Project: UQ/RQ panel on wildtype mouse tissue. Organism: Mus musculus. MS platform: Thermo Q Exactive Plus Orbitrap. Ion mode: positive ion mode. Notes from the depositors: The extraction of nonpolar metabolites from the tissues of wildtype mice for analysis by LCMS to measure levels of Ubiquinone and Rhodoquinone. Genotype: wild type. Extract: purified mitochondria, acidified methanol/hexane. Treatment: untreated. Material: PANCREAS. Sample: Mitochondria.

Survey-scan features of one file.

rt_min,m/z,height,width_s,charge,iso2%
2.41,813.554,1.4e5,5,-,-
2.41,791.572,3.3e5,2,-,-
2.45,791.547,3.6e5,6,-,-
2.46,760.809,1.1e5,6,-,-
2.46,813.567,1.3e5,2,-,-
2.49,791.548,3.6e5,2,-,-
2.50,815.700,1.3e5,1,-,-
2.53,759.607,1.9e5,2,-,-
2.54,815.681,1.3e5,10,-,-
2.55,791.576,3.6e5,4,-,-
2.58,889.573,1.3e5,101,-,-
2.58,839.558,2.6e5,8,-,-
2.59,772.529,1.3e5,5,-,-
2.60,791.605,3.3e5,6,-,-
2.60,760.875,2.2e5,2,-,-
2.61,790.634,1.8e6,12,-,-
2.63,772.508,1.8e5,3,-,-
2.63,759.584,2.0e5,4,-,-
2.64,770.583,1.1e5,2,-,-
2.64,619.499,5.8e5,5,-,-
2.64,839.642,1.1e5,3,-,-
2.64,620.505,2.3e5,4,-,-
2.64,799.537,1.5e5,11,-,-
2.65,813.608,3.7e5,8,-,-
2.66,874.720,1.3e5,10,-,-
2.66,902.748,1.2e5,27,-,-
2.67,760.874,2.1e5,6,-,-
2.69,860.491,1.4e5,1,-,-
2.69,813.602,3.1e5,4,-,-
2.69,815.650,1.8e5,1,-,-
2.70,759.589,2.0e5,3,-,-
2.70,860.493,1.4e5,1,-,-
2.72,791.575,3.6e5,10,-,-
2.72,860.521,1.3e5,1,-,-
2.73,793.566,1.2e5,12,-,-
2.75,760.809,1.4e5,2,-,-
2.75,839.536,2.9e5,5,-,-
2.75,815.679,1.4e5,2,-,-
2.76,860.500,1.8e5,4,-,-
2.77,815.679,1.4e5,0,-,-
2.78,790.613,1.3e6,4,-,-
2.81,759.586,1.8e5,1,-,-
2.83,772.530,1.6e5,4,-,-
2.84,815.641,2.2e5,4,-,-
2.84,760.875,2.2e5,5,-,-
2.85,844.534,1.5e5,29,-,-
2.87,672.534,3.2e5,5,-,-
2.87,804.558,1.4e5,1,1,-
2.87,800.539,2.2e5,5,-,-
2.87,630.497,1.7e5,5,-,-
2.87,923.724,1.2e5,5,-,-
2.87,742.571,1.2e5,4,1,-
2.87,832.581,2.8e6,5,-,-
2.87,808.584,9.9e5,6,-,-
2.87,772.514,4.2e5,5,1,-
2.87,766.555,1.2e5,71,-,-
2.88,782.566,1.4e7,5,1,26
2.88,756.551,9.5e6,5,1,-
2.88,812.614,2.2e6,26,-,-
2.88,759.563,3.0e5,5,-,-
2.88,770.575,1.8e5,7,1,-
2.88,860.620,1.5e5,6,1,-
2.88,790.634,1.8e6,11,-,-
2.88,796.585,3.3e5,11,1,-
2.88,856.583,8.0e5,5,1,-
2.88,826.572,3.0e5,5,1,57
2.88,798.537,6.4e5,5,1,-
2.88,809.586,5.1e5,6,-,-
2.88,848.556,1.8e5,6,1,108
2.88,758.560,1.2e6,6,-,-
2.89,833.584,1.4e6,6,-,-
2.89,813.609,4.6e5,8,-,-
2.89,922.724,1.8e5,6,-,-
2.89,804.552,1.5e5,5,-,-
2.89,671.531,6.3e5,5,-,-
2.89,807.571,1.8e5,11,-,-
2.90,874.721,1.2e5,7,-,-
2.91,759.574,2.1e5,1,-,-
2.91,791.605,3.3e5,5,-,-
2.92,760.214,1.1e5,120,-,-
2.93,839.558,2.7e5,9,-,-
2.94,815.645,1.7e5,1,-,-
2.97,760.809,1.3e5,2,-,-
2.98,759.599,1.8e5,3,-,-
2.98,791.576,3.6e5,5,-,-
2.98,815.679,1.3e5,1,-,-
2.99,813.600,1.8e5,1,-,-
3.11,815.701,1.2e5,5,-,-
3.21,876.560,1.8e5,76,-,-
3.25,815.681,1.2e5,4,-,-
3.37,815.701,1.2e5,8,-,-
3.59,860.507,1.9e5,55,-,-
3.59,813.552,1.5e5,49,-,-
3.59,760.809,1.1e5,13,-,-
3.68,839.539,3.5e5,55,-,-
3.73,791.548,4.4e5,52,-,-
3.80,815.680,1.3e5,23,-,-
3.83,838.539,1.3e6,198,-,-
3.83,813.672,1.5e5,51,-,-
3.87,759.612,2.0e5,53,-,-
